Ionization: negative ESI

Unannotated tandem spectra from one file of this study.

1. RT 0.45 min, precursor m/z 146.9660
61.9885	100
59.0140	6
146.9660	2

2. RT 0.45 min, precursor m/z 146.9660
61.9884	100
59.0139	4
146.9658	2

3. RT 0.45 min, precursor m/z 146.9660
61.9884	100
59.0139	5
146.9660	3

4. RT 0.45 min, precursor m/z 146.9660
61.9885	100
59.0139	5
146.9660	3

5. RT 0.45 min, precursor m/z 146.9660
61.9884	100
59.0139	7
146.9658	3
66.0098	3
71.0502	2

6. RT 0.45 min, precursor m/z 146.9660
61.9884	100
59.0139	8
66.0098	3
146.9657	3

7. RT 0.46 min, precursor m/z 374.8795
374.8794	100

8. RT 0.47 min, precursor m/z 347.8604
347.8604	100

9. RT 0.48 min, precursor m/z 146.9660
61.9885	100
146.9660	21

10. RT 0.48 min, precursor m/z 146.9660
61.9885	100
146.9661	22

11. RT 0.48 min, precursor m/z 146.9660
61.9885	100
146.9661	20

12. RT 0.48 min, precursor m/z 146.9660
61.9884	100
146.9659	20

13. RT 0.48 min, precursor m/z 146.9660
61.9884	100
146.9660	22

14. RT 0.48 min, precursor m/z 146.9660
61.9885	100
146.9661	21
59.0139	6

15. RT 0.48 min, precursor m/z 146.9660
61.9884	100
146.9660	20
59.0139	2

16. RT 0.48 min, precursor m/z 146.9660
61.9884	100
146.9660	23
59.0139	4

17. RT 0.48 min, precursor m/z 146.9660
61.9884	100
146.9660	21
59.0139	4

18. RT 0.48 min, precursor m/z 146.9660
61.9884	100
146.9660	22
59.0139	3

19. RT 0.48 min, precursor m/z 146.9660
61.9885	100
146.9660	20
59.0139	4

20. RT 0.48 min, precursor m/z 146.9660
61.9884	100
146.9659	21
59.0139	5

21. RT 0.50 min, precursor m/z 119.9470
61.9885	100
119.9471	8
93.0207	4

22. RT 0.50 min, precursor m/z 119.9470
61.9885	100
119.9472	10
93.0208	2

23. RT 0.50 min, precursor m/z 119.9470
61.9885	100
119.9471	9
93.0207	4

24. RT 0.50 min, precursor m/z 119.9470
61.9884	100
119.9471	11
93.0207	3

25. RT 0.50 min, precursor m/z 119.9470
61.9885	100
119.9472	11
93.0207	4

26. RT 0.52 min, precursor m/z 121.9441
61.9885	100
121.9441	11

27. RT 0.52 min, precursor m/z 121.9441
61.9884	100
121.9440	9
63.9926	2

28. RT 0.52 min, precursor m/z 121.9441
61.9884	100
121.9440	11
63.9926	2

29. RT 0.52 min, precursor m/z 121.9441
61.9884	100
121.9441	9

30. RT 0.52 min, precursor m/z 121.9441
61.9884	100
121.9440	11

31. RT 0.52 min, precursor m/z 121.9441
61.9885	100
121.9441	10

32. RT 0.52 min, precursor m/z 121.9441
61.9884	100
121.9440	9

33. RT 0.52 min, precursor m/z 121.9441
61.9885	100
121.9442	9

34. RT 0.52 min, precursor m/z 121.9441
61.9885	100
121.9441	10

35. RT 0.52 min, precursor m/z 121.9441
61.9884	100
121.9440	10

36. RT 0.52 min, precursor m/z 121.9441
61.9884	100
121.9440	11
94.0298	11

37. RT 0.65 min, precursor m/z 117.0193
117.0194	100
113.0245	55

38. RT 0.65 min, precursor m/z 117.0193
117.0196	100
73.0296	69

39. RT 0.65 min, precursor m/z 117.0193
117.0196	100
73.0296	71

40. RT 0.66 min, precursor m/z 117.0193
117.0196	100
73.0296	73

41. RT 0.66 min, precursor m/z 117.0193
73.0295	100
117.0196	58

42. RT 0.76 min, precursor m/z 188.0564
188.0564	100

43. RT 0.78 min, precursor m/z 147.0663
147.0663	100

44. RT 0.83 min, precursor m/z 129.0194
129.0194	100
125.0245	3

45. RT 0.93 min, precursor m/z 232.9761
232.9761	100

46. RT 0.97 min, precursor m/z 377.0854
377.0856	100
146.9661	36
61.9884	14

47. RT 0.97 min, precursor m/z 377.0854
377.0854	100
146.9660	31
202.0788	19

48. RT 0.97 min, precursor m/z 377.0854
377.0851	100
146.9659	23

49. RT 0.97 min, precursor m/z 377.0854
377.0857	100
146.9660	33
202.0788	16

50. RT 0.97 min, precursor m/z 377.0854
377.0853	100
202.0788	13

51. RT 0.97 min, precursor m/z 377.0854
377.0851	100
146.9660	18
202.0788	14

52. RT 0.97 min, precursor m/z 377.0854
377.0854	100
146.9660	58
61.9884	20

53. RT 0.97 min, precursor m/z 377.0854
377.0858	100
146.9661	45
61.9885	17

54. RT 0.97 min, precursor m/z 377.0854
377.0853	100

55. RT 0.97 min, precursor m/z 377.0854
377.0856	100

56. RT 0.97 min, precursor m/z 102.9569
73.0296	100
59.0139	51
44.9982	45
102.9569	43

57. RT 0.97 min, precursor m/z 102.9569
73.0296	100
44.9983	77
57.0347	72
102.9570	70
59.0139	56

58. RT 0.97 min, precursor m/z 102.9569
44.9982	100
73.0295	82
102.9568	76

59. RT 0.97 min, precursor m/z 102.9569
44.9982	100
59.0139	76
102.9569	71
73.0295	67

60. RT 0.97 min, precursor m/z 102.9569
44.9982	100
59.0139	86
102.9568	72

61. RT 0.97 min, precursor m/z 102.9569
59.0139	100
44.9982	81
102.9569	81

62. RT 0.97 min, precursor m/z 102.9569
59.0139	100

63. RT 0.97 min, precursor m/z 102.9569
59.0139	100

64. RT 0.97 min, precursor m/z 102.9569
44.9982	100
102.9569	93
59.0139	87

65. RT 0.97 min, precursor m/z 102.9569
44.9982	100

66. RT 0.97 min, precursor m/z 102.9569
44.9982	100

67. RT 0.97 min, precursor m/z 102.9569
44.9982	100

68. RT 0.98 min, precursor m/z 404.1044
61.9884	100
404.1046	13

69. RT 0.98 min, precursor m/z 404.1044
61.9884	100
404.1046	13

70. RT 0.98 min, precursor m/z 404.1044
61.9884	100
404.1044	13

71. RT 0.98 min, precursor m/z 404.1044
61.9884	100
404.1045	11

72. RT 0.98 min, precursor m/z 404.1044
61.9885	100
404.1050	11

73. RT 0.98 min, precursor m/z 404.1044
61.9884	100
404.1049	14

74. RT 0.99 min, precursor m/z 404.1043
61.9884	100
404.1044	11

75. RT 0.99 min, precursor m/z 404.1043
61.9884	100
404.1048	10

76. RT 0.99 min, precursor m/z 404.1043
61.9884	100
404.1046	11

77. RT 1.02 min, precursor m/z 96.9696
96.9695	100
78.9590	63

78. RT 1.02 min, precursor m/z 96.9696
96.9695	100
78.9591	60

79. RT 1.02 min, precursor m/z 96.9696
96.9696	100
78.9591	61

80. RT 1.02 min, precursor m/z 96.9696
96.9695	100
78.9591	67

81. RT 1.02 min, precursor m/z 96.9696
96.9696	100
78.9591	63

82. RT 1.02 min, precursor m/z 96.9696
96.9696	100
78.9591	65

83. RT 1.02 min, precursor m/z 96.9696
96.9695	100
78.9590	64

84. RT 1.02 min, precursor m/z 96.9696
96.9696	100
78.9591	63

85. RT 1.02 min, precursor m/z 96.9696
96.9697	100
78.9591	60

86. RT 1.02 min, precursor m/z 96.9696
96.9696	100
78.9591	61

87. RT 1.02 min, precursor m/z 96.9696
96.9696	100
78.9591	62

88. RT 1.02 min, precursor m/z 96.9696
96.9696	100
78.9591	63

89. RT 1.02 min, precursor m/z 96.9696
96.9696	100
78.9591	63

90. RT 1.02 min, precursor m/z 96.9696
96.9696	100
78.9590	63

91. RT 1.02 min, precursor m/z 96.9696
96.9695	100
78.9590	63

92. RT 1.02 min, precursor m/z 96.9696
96.9696	100
78.9590	62

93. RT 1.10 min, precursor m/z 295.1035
295.1035	100

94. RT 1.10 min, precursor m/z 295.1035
115.0401	100

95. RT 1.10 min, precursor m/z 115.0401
115.0401	100

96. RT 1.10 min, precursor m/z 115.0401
115.0402	100
71.0139	29
87.0451	8

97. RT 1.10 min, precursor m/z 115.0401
115.0401	100
71.0139	65

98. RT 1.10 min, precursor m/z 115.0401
71.0139	100
115.0401	57

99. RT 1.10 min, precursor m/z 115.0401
71.0139	100
115.0401	28

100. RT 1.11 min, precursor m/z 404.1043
61.9885	100
404.1054	10
